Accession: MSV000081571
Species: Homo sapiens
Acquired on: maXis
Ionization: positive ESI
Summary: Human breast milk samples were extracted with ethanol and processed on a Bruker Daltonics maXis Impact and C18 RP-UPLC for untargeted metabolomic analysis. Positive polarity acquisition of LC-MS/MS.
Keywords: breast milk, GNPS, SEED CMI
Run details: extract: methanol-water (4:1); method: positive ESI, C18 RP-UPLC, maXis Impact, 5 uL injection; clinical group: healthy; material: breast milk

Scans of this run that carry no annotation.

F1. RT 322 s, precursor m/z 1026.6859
226.1198: 999, 211.1425: 453, 183.1508: 434, 324.2278: 297, 323.1707: 252, 367.2346: 213, 268.1619: 208, 340.1554: 205, 356.1930: 182, 169.1317: 180,
565.3228: 177, 229.1205: 176, 675.3449: 159, 979.4965: 159, 410.2404: 149, 197.1277: 148, 181.0935: 141, 570.2969: 139, 243.1002: 130, 453.2380: 129,
327.1619: 128, 244.1311: 128

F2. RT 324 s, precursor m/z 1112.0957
226.1196: 999, 183.1529: 360, 436.2596: 316, 354.1744: 277, 511.2834: 245, 367.2401: 242, 115.0886: 237, 211.1429: 229, 268.1640: 225, 339.2059: 216,
324.1725: 204, 480.3271: 199, 197.1256: 195, 624.3899: 182, 356.2016: 179, 663.4195: 177, 453.2597: 167, 697.3696: 164, 465.2183: 164, 323.1783: 154,
448.2344: 153, 661.3921: 151

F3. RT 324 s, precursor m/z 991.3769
226.1181: 999, 183.1488: 771, 367.2331: 376, 198.1224: 351, 211.1409: 316, 624.3700: 289, 436.2574: 276, 323.1744: 245, 410.2510: 235, 339.2029: 223,
440.2436: 217, 226.1530: 214, 233.1322: 213, 120.0802: 208, 354.1826: 207, 169.1295: 205, 862.4772: 202, 217.1355: 200, 212.1462: 187, 115.0911: 181,
437.2243: 181, 697.3734: 179

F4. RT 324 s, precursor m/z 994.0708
226.1199: 999, 211.1440: 396, 198.1230: 262, 136.0748: 244, 183.1458: 236, 101.0731: 234, 436.2551: 215, 313.1895: 180, 340.1689: 163, 624.3754: 163,
367.2271: 160, 169.0975: 158, 268.1673: 154, 862.4796: 153, 261.1418: 146, 130.0681: 142, 233.1329: 142, 511.3034: 142, 382.2512: 140, 339.2018: 139,
604.8210: 137, 233.1663: 130

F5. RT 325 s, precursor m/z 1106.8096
226.1174: 999, 183.1504: 572, 211.1422: 360, 410.2403: 329, 436.2605: 313, 453.2455: 297, 268.1627: 265, 226.1532: 258, 566.3267: 241, 535.3309: 214,
169.0982: 195, 169.1370: 185, 624.3757: 185, 578.2986: 177, 120.0813: 175, 625.3801: 163, 340.1587: 162, 411.2495: 158, 905.5144: 158, 862.4731: 156,
426.2408: 155, 276.1371: 155

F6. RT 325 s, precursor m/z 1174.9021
226.1193: 999, 183.1482: 549, 211.1429: 418, 169.1312: 292, 169.0984: 266, 436.2522: 241, 367.2347: 203, 198.1223: 200, 511.2881: 200, 268.1718: 191,
110.0723: 176, 276.1283: 174, 785.4326: 172, 410.2396: 170, 257.1283: 167, 946.5264: 159, 426.2481: 158, 824.4655: 154, 453.2407: 149, 227.1193: 146,
691.3539: 146, 578.3027: 146

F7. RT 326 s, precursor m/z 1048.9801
226.1192: 999, 183.1504: 640, 624.3762: 370, 268.1633: 347, 323.1707: 273, 566.3303: 266, 211.1429: 254, 280.1642: 212, 410.2393: 206, 227.1196: 196,
354.1739: 194, 663.4224: 190, 436.2548: 179, 491.0210: 177, 308.1816: 175, 169.1357: 171, 197.1307: 165, 339.2030: 161, 325.1750: 158, 445.2278: 155,
453.2416: 151, 470.2615: 149

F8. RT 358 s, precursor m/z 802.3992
337.2732: 999, 556.3069: 571, 152.0697: 288, 557.3044: 261, 338.2751: 230, 538.3001: 158, 586.3085: 118, 294.0814: 84, 134.0571: 81, 386.1465: 80,
286.1195: 79, 767.3958: 76, 122.0596: 74, 604.3380: 73, 368.1585: 67, 587.3046: 66, 324.9027: 64, 658.6097: 62, 678.2885: 61, 106.0763: 60,
657.2854: 57, 220.0316: 57

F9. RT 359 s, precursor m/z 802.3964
337.2743: 999, 556.3031: 513, 557.3042: 448, 338.2742: 245, 152.0702: 185, 538.2889: 166, 294.0701: 157, 188.0924: 153, 558.3105: 132, 586.3071: 118,
587.3174: 82, 134.0573: 75, 184.0748: 69, 767.3848: 68, 276.0613: 68, 120.9878: 66, 604.3223: 59, 499.0069: 58, 556.2443: 55, 652.9752: 54,
430.1069: 54, 245.1209: 53

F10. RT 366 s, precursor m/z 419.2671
265.1323: 999, 247.1188: 443, 229.1100: 151, 283.1404: 124, 266.1350: 69, 211.1019: 67, 248.1222: 55, 419.2633: 43, 401.2610: 42, 230.1120: 39

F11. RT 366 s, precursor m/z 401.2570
265.1322: 999, 247.1212: 552, 229.1117: 202, 211.0974: 149, 283.1467: 120, 266.1345: 105, 249.1551: 97, 248.1282: 82, 229.0762: 42, 247.0921: 40,
267.1361: 37

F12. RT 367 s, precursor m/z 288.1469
265.1317: 999, 247.1204: 755, 229.1124: 357, 266.1358: 191, 283.1381: 141, 211.1011: 139, 151.0050: 71, 212.1075: 51, 130.9533: 51, 249.1628: 47,
179.0596: 45, 253.0656: 42, 199.0083: 41, 268.1391: 38, 167.0378: 37, 187.1475: 37, 255.2000: 37, 138.9682: 36, 177.0355: 35, 234.1017: 34,
250.1551: 34, 149.9615: 33

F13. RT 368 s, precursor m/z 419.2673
265.1318: 999, 247.1226: 492, 211.0984: 182, 229.1110: 180, 266.1337: 168, 283.1415: 147, 284.1509: 56, 419.2684: 47, 248.1241: 37, 383.2493: 37,
215.0283: 31

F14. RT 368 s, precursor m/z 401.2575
265.1324: 999, 247.1210: 379, 211.0991: 215, 229.1112: 172, 283.1365: 160, 247.0829: 63, 266.1358: 58, 248.1279: 55, 121.0238: 49, 82.0325: 49,
202.8910: 49, 169.0508: 46, 150.9563: 46, 212.9292: 45, 116.9690: 40, 254.9380: 40, 131.9747: 39, 263.0673: 38, 213.0661: 37, 284.1614: 37,
219.0540: 37, 376.0233: 37

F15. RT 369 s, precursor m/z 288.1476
265.1322: 999, 247.1217: 498, 211.1000: 182, 229.1091: 153, 283.1427: 146, 266.1348: 89, 243.0657: 66, 207.0538: 56, 93.9824: 56, 248.1245: 55,
219.8893: 52, 115.0060: 52, 223.0828: 51, 167.0220: 51, 205.0709: 50, 82.9779: 49, 190.0143: 48, 233.9294: 47, 134.0075: 44, 194.9090: 44,
218.9675: 44, 284.1688: 42

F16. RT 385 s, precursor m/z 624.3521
622.0290: 999, 540.0068: 137, 558.0176: 49, 477.9898: 46, 393.9692: 33, 455.9865: 31

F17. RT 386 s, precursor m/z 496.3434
184.0721: 999, 275.1539: 238, 313.1650: 125, 293.1636: 123, 257.1405: 100, 270.8670: 89, 124.9978: 88, 319.1356: 85, 314.1433: 83, 265.1245: 77,
239.1275: 77, 312.1711: 72, 114.0917: 71, 321.1395: 71, 175.0144: 70, 182.9602: 69, 303.1728: 68, 435.0424: 68, 405.0083: 68, 276.1485: 66,
405.1511: 64, 391.1733: 63

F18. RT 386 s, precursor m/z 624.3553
622.0289: 999, 275.1526: 182, 540.0070: 145, 331.1793: 108, 293.1620: 93, 313.1687: 61, 477.9924: 55, 257.1428: 47, 558.0159: 43, 276.1558: 42,
475.9930: 41, 513.3442: 40, 349.1880: 39, 393.9713: 38, 531.3573: 33

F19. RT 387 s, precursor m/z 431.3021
223.0490: 999, 331.1785: 901, 275.1529: 859, 349.1891: 849, 203.1101: 693, 167.0223: 643, 149.0121: 535, 294.1941: 506, 293.1652: 458, 131.0020: 409,
257.1426: 347, 239.1326: 215, 112.0281: 203, 257.2100: 185, 350.1940: 160, 183.1732: 147, 185.0318: 135, 276.1571: 133, 294.6957: 129, 332.1817: 125,
311.1768: 113, 224.0481: 92

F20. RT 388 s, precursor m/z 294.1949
275.1536: 999, 167.0222: 554, 149.0121: 358, 239.1313: 304, 257.1396: 276, 131.0018: 266, 223.0473: 178, 276.1534: 112, 258.1445: 99, 257.2086: 64,
279.1457: 55, 112.0268: 46, 112.9918: 41, 109.1013: 37

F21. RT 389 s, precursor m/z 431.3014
223.0493: 999, 275.1527: 668, 349.1881: 588, 331.1783: 579, 167.0222: 500, 293.1613: 494, 149.0123: 394, 294.1942: 319, 203.1126: 314, 131.0012: 304,
112.0278: 191, 257.1423: 190, 257.2141: 128, 332.1835: 116, 239.1316: 113, 185.0329: 97, 95.0863: 81, 276.1582: 76, 212.1162: 70, 205.0397: 67,
350.1912: 63, 241.0601: 62

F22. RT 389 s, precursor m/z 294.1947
275.1526: 999, 149.0112: 565, 167.0235: 554, 257.1431: 481, 131.0028: 338, 276.1583: 199, 239.1323: 174, 223.0421: 98, 100.9902: 65, 272.8579: 59,
190.0388: 58, 95.0822: 53, 98.9736: 53, 165.1632: 50, 174.9000: 46, 209.0971: 45, 153.0053: 45, 131.0489: 44, 169.0333: 43, 183.1787: 43,
105.0653: 43, 116.9900: 43

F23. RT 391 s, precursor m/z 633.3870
275.1526: 999, 331.1764: 539, 293.1616: 532, 377.1837: 449, 313.1663: 441, 257.1439: 403, 359.1757: 196, 349.1901: 150, 276.1609: 140, 513.3449: 130,
167.0225: 104, 293.2099: 94, 294.1778: 88, 298.1671: 87, 622.0224: 85, 239.1409: 78, 273.1298: 78, 393.6684: 77, 310.1146: 75, 502.5620: 73,
507.6100: 73, 323.1147: 71

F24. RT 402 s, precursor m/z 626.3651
623.0336: 999, 624.0358: 375, 339.2874: 365, 540.9967: 121, 190.1079: 103, 323.2167: 88, 559.0188: 77, 234.0491: 75, 479.0107: 68, 458.9808: 67,
478.9818: 67, 393.9790: 66, 455.9938: 66, 301.1694: 59, 622.0402: 59, 283.1581: 58, 540.0032: 54, 172.0971: 54, 81.0707: 49, 462.2158: 47,
505.1390: 46, 592.9250: 46

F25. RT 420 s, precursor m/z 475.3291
275.1514: 999, 293.1641: 450, 257.1426: 186, 276.1574: 131, 239.1305: 119, 294.1668: 56, 311.1762: 45, 295.1669: 38, 457.3183: 31

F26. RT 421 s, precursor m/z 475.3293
275.1526: 999, 293.1622: 435, 257.1415: 236, 276.1568: 134, 239.1305: 126, 294.1621: 39, 311.1704: 39, 277.1610: 37

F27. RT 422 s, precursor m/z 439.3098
275.1536: 999, 293.1611: 613, 257.1409: 255, 239.1353: 97, 276.1591: 90, 258.1428: 81, 294.1661: 77, 419.1780: 41, 316.1809: 30

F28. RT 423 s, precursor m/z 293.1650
275.1527: 999, 293.1614: 551, 257.1430: 332, 276.1546: 233, 239.1296: 227, 240.1358: 35

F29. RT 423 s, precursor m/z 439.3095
275.1519: 999, 293.1639: 502, 239.1304: 214, 257.1434: 205, 276.1527: 119, 311.1772: 110, 258.1433: 70, 303.1785: 63, 273.1078: 45, 233.9091: 45,
165.0039: 43, 165.0427: 40, 274.9398: 38, 253.0928: 38, 137.9788: 38, 282.0192: 37, 255.1122: 37, 260.0266: 37, 379.0679: 36, 176.0681: 35,
257.0732: 35, 325.1034: 34

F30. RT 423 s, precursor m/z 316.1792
275.1515: 999, 293.1666: 487, 149.0585: 311, 257.1462: 223, 239.1297: 101, 105.0321: 95, 311.1726: 66, 276.1607: 56, 279.1470: 54, 299.1530: 50,
269.0815: 44, 294.1516: 41, 252.0914: 39, 102.9719: 36, 230.1307: 34, 163.1125: 32, 258.1436: 32, 225.0432: 31, 255.1074: 31, 273.1106: 31,
222.0550: 31, 145.9901: 31

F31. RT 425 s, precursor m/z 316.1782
275.1537: 999, 293.1635: 548, 149.0598: 472, 257.1440: 256, 105.0335: 180, 276.1534: 112, 150.0656: 75, 291.1185: 73, 297.1556: 67, 253.0937: 61,
239.1296: 59, 259.1365: 54, 277.1452: 52, 134.1030: 51, 249.0970: 48, 156.8699: 45, 221.1021: 45, 149.1349: 44, 277.1776: 42, 215.0170: 41,
181.0134: 37, 139.0026: 37

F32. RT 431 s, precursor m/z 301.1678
301.1694: 999, 283.1585: 496, 265.1443: 300, 284.1592: 135, 179.0230: 46, 146.9988: 36, 172.0273: 26, 161.0079: 25, 151.1050: 25, 183.0149: 25,
163.0372: 24, 229.2166: 23, 283.3344: 23, 181.0517: 21, 268.9960: 20, 133.0986: 19, 81.0659: 19, 162.9622: 19, 258.1229: 19, 153.0540: 19,
173.0581: 19, 123.1160: 18

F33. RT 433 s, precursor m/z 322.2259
303.1839: 999, 267.1630: 292, 304.1853: 245, 285.1733: 235, 223.0495: 218, 167.0250: 211, 131.0018: 209, 149.0124: 179, 285.2399: 113, 305.1821: 68,
301.1680: 66, 279.1034: 51, 95.0879: 48, 134.9967: 46, 112.9929: 45, 284.1569: 42, 286.1827: 41, 98.9792: 41, 123.1164: 36, 224.0547: 36,
178.9783: 36, 175.0195: 34

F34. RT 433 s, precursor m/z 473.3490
303.1848: 999, 223.0480: 897, 359.2118: 627, 322.2261: 489, 377.2204: 478, 217.1263: 386, 167.0228: 347, 285.1741: 280, 149.0125: 200, 267.1625: 193,
322.7276: 160, 285.2432: 153, 360.2126: 148, 112.0283: 138, 211.2053: 136, 321.1978: 135, 131.0024: 131, 304.1877: 93, 378.2250: 87, 341.2007: 85,
286.1809: 80, 185.0347: 69

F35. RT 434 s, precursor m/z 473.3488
303.1844: 999, 223.0486: 820, 377.2198: 504, 217.1266: 459, 359.2107: 452, 322.2255: 410, 167.0227: 390, 285.1744: 348, 112.0271: 276, 321.1953: 227,
149.0122: 217, 267.1630: 197, 131.0013: 171, 226.1332: 122, 285.2427: 121, 322.7286: 112, 304.1925: 95, 378.2250: 93, 323.2344: 67, 224.0525: 64,
123.1139: 61, 211.2056: 61

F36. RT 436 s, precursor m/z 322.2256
303.1841: 999, 167.0228: 342, 267.1623: 308, 131.0022: 306, 149.0109: 256, 285.1724: 227, 223.0486: 111, 112.0257: 101, 185.0327: 96, 285.2438: 87,
153.0037: 81, 304.1870: 80, 286.1789: 61, 265.1436: 54, 211.2079: 54, 212.2140: 52, 168.0307: 50, 279.1109: 50, 227.0580: 46, 283.1637: 45,
268.1646: 44, 251.1130: 41

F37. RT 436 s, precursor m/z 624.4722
622.0276: 999, 325.2346: 739, 322.2259: 160, 540.0048: 156, 322.7297: 78, 326.2370: 66, 477.9896: 64, 217.1277: 58, 303.1822: 50, 558.0150: 43,
455.9887: 34, 359.2098: 34, 377.2206: 33, 475.9921: 32

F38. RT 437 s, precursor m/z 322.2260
303.1842: 999, 167.0233: 400, 223.0482: 314, 285.1735: 302, 149.0128: 265, 131.0011: 183, 267.1634: 168, 301.1640: 105, 286.1799: 93, 98.9753: 86,
304.1901: 78, 162.1016: 74, 286.2426: 67, 299.1247: 65, 114.0683: 64, 285.2419: 59, 241.0621: 59, 299.1511: 59, 308.1837: 58, 281.1125: 57,
305.1859: 55, 165.0158: 52

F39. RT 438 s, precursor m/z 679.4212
303.1845: 999, 359.2081: 440, 569.4081: 286, 341.1971: 227, 285.1741: 198, 321.1927: 151, 377.2197: 133, 304.1878: 132, 184.0745: 128, 375.2460: 118,
267.1644: 91, 551.3983: 89, 377.1781: 68, 570.4073: 64, 360.2101: 62, 339.2057: 59, 376.2545: 56, 286.1772: 49, 413.1935: 44, 365.1335: 39,
395.1856: 39, 342.1969: 34

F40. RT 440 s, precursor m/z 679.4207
303.1830: 999, 359.2064: 425, 341.1987: 272, 285.1732: 246, 321.1943: 201, 375.2509: 176, 360.2163: 122, 551.4000: 99, 377.2238: 95, 395.1865: 95,
570.4116: 86, 304.1847: 83, 587.4216: 81, 184.0709: 74, 569.4088: 73, 342.2006: 68, 267.1690: 64, 149.0063: 52, 376.2482: 45, 167.0222: 40,
322.1979: 40, 365.1400: 40

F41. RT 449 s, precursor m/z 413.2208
311.1893: 999, 329.2006: 750, 293.1766: 536, 317.1967: 128, 312.1964: 120, 216.9220: 84, 158.9902: 83, 109.0840: 79, 166.9457: 72, 299.1933: 69,
192.9846: 67, 351.8314: 66, 149.0175: 64, 348.2026: 62, 323.7003: 61, 226.9992: 59, 126.9659: 57, 172.9496: 57, 208.9781: 56, 262.0573: 56,
199.0716: 54, 264.1259: 53

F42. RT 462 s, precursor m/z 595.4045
335.1892: 999, 317.1792: 782, 336.1917: 183, 318.1823: 150, 301.2008: 41

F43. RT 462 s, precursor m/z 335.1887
335.1880: 999, 317.1805: 837, 333.1514: 299, 318.1808: 248, 189.0022: 176, 157.0147: 175, 174.9879: 175, 203.0214: 160, 167.0051: 152, 155.9856: 151,
191.0363: 133, 176.9847: 107, 143.0012: 104, 134.9955: 100, 130.9982: 94, 151.0090: 93, 281.0972: 89, 124.9934: 85, 91.0603: 83, 233.0798: 82,
149.0568: 82, 191.0020: 81

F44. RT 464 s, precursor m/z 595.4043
335.1895: 999, 317.1790: 469, 318.1824: 203, 336.1908: 161, 319.2106: 36, 283.1400: 33

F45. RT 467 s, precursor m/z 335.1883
335.1895: 999, 317.1795: 792, 318.1836: 257, 333.1624: 183, 174.9897: 171, 189.0022: 158, 143.0016: 142, 159.0085: 142, 173.0254: 141, 128.9812: 121,
165.0109: 108, 167.0151: 101, 140.9815: 89, 297.1326: 88, 187.9985: 87, 192.9956: 84, 189.0401: 82, 203.0325: 78, 149.0110: 73, 193.0466: 73,
177.0222: 71, 107.0903: 70

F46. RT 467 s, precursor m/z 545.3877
335.1887: 999, 317.1786: 839, 336.1916: 156, 318.1830: 117, 353.1997: 68, 337.2000: 55, 140.0701: 45

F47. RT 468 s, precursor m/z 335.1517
317.1786: 999, 189.0041: 525, 155.0008: 362, 140.9886: 302, 318.1775: 262, 105.0373: 240, 157.0177: 205, 174.9890: 203, 177.0195: 200, 245.1126: 175,
281.1016: 175, 225.0415: 171, 329.1440: 167, 149.0150: 164, 213.0284: 150, 171.0065: 144, 156.9752: 141, 144.9943: 140, 273.1403: 139, 146.9937: 134,
257.1077: 134, 153.9883: 131

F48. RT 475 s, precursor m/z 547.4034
329.1998: 999, 311.1904: 918, 293.1796: 279, 312.1926: 184, 330.2045: 162, 294.1824: 67

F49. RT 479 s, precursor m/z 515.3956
331.2162: 999, 350.2551: 706, 223.0481: 602, 167.0202: 562, 387.2411: 556, 313.2054: 466, 231.1429: 394, 405.2544: 393, 313.2755: 213, 295.1944: 185,
149.0115: 170, 351.2622: 145, 332.2197: 136, 349.2321: 129, 131.0040: 123, 388.2433: 111, 240.1487: 97, 194.1195: 92, 224.0495: 87, 350.7569: 69,
239.2327: 68, 285.0327: 68

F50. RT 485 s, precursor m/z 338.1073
189.0065: 999, 319.1943: 687, 170.9948: 654, 185.0107: 567, 161.0089: 444, 169.0139: 444, 130.9987: 437, 174.9905: 403, 225.0482: 400, 176.9859: 398,
159.0084: 352, 191.0019: 340, 166.9993: 320, 201.0104: 320, 156.9952: 317, 140.9841: 314, 203.0215: 300, 157.0150: 295, 191.0349: 281, 199.0274: 278,
154.9991: 270, 153.9905: 244

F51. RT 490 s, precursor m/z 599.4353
337.2039: 999, 319.1934: 242, 355.2140: 177, 338.2100: 146, 320.1987: 67, 356.2222: 50, 339.2358: 39, 357.2208: 32

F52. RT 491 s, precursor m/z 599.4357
337.2043: 999, 319.1949: 300, 355.2149: 258, 338.2080: 209, 356.2197: 61, 320.2009: 42, 339.2285: 35

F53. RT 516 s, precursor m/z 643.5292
643.5289: 999, 641.4324: 331, 641.9355: 205, 339.2978: 164, 184.0713: 112, 135.1243: 55, 361.2675: 55, 333.2797: 50, 568.9554: 49, 171.0138: 46,
124.0353: 45, 287.0547: 44, 172.0124: 43, 358.2037: 43, 329.1275: 41, 298.0508: 39, 357.2197: 39, 328.9344: 37, 449.2958: 36, 337.2805: 35

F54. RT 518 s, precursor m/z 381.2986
189.0058: 999, 185.0117: 918, 174.9899: 877, 203.0226: 746, 130.9999: 706, 170.9956: 621, 153.0225: 439, 181.0535: 432, 191.0001: 430, 161.0109: 418,
195.0668: 406, 199.0238: 397, 176.9875: 391, 140.9838: 371, 157.0163: 331, 381.2983: 310, 187.0087: 270, 143.0023: 265, 204.0257: 231, 156.9773: 214,
201.0179: 209, 183.0270: 204

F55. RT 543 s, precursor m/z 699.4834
184.0736: 999, 699.4836: 102, 365.1119: 32, 124.9982: 31

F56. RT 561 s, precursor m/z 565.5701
310.3126: 999, 282.2806: 704, 281.2963: 249, 283.2827: 191, 327.3432: 162, 299.3054: 128, 309.3233: 122, 311.3138: 116, 563.3812: 48, 284.2874: 39,
300.3149: 37, 328.3411: 37, 565.5658: 34, 95.0902: 34, 210.1564: 33

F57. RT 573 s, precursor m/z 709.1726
707.1693: 999, 184.0733: 755, 709.1686: 464, 224.0661: 161, 361.0308: 160, 358.0688: 150, 359.0576: 140, 365.1310: 132, 357.0659: 102, 85.1003: 85,
225.0604: 80, 191.9069: 78, 148.9539: 73, 98.9840: 70, 355.0753: 64, 268.0042: 63, 175.0930: 61, 169.0529: 60, 223.0686: 60, 252.0559: 58,
270.9755: 58, 431.0929: 58

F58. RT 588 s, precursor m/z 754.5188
184.0724: 999, 591.3757: 927, 417.2471: 923, 117.0872: 857, 592.3670: 628, 388.2977: 603, 533.3384: 570, 362.2803: 492, 391.2749: 489, 203.1315: 486,
650.4362: 462, 121.1039: 453, 87.0573: 389, 705.4484: 368, 331.2641: 362, 707.4553: 341, 470.3512: 335, 331.2928: 332, 589.3439: 329, 649.4090: 323,
176.1364: 320, 390.2744: 317

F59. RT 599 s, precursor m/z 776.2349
355.0703: 999, 299.0634: 510, 359.0303: 418, 223.0645: 342, 356.0739: 320, 285.0122: 300, 373.0813: 171, 300.0604: 166, 371.1024: 155, 429.0905: 154,
357.0710: 128, 341.0180: 121, 225.0440: 120, 281.0518: 118, 167.0559: 97, 360.0272: 95, 445.1187: 90, 430.0929: 83, 286.0098: 73, 297.0851: 73,
266.9982: 70, 372.1083: 68

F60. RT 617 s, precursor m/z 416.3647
151.0756: 999, 416.3601: 209, 152.0800: 177, 191.1048: 171, 150.0720: 146, 123.0802: 86, 177.0896: 65, 414.3050: 45, 165.0896: 44, 164.0821: 35,
163.0830: 34, 158.0674: 34, 205.8741: 33, 108.0519: 31, 359.1277: 31, 162.0637: 30

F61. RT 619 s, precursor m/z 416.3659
151.0754: 999, 191.1081: 328, 150.0656: 119, 152.0795: 110, 192.1101: 110, 164.0811: 73, 414.3085: 72, 416.3647: 64, 325.2192: 64, 174.0993: 63,
174.0050: 62, 173.0050: 61, 157.0831: 54, 95.0861: 53, 191.1452: 53, 124.0736: 50, 124.0903: 50, 163.0714: 50

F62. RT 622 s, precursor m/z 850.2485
355.0712: 999, 299.0631: 431, 371.1034: 330, 356.0701: 322, 223.0629: 292, 359.0356: 280, 285.0097: 225, 429.0925: 154, 303.0232: 123, 357.0681: 119,
297.0820: 115, 360.0286: 111, 372.1057: 107, 281.0499: 106, 239.0964: 103, 373.0852: 95, 341.0166: 92, 225.0429: 90, 300.0659: 83, 445.1275: 79,
358.0681: 75, 430.0897: 70

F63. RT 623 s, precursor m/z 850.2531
355.0705: 999, 299.0633: 574, 359.0303: 551, 356.0713: 468, 371.1032: 352, 429.0869: 299, 223.0637: 278, 167.0539: 188, 373.0887: 186, 297.0837: 174,
225.0428: 160, 285.0096: 138, 357.0699: 135, 361.0294: 111, 300.0624: 109, 281.0511: 105, 360.0289: 89, 341.0178: 87, 372.1023: 85, 374.0843: 81,
303.0251: 73, 445.1193: 70

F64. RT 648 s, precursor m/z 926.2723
355.0700: 999, 359.0294: 471, 371.1057: 332, 429.0899: 324, 299.0608: 280, 357.0713: 262, 356.0771: 243, 223.0648: 197, 430.0901: 186, 445.1206: 178,
372.1028: 170, 358.0664: 150, 285.0091: 143, 225.0434: 141, 360.0311: 135, 361.0385: 104, 281.0537: 103, 268.9790: 95, 342.0214: 95, 224.0639: 91,
373.0779: 86, 303.0320: 79

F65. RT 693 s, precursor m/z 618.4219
291.2295: 999, 477.9941: 765, 247.2142: 512, 540.0202: 506, 558.0168: 473, 212.9140: 442, 351.9629: 442, 479.0562: 298, 618.4230: 298, 455.9880: 290,
133.0983: 287, 574.3937: 273, 190.9785: 267, 256.0046: 253, 352.0150: 237, 393.9791: 237, 229.2046: 217, 424.1280: 214
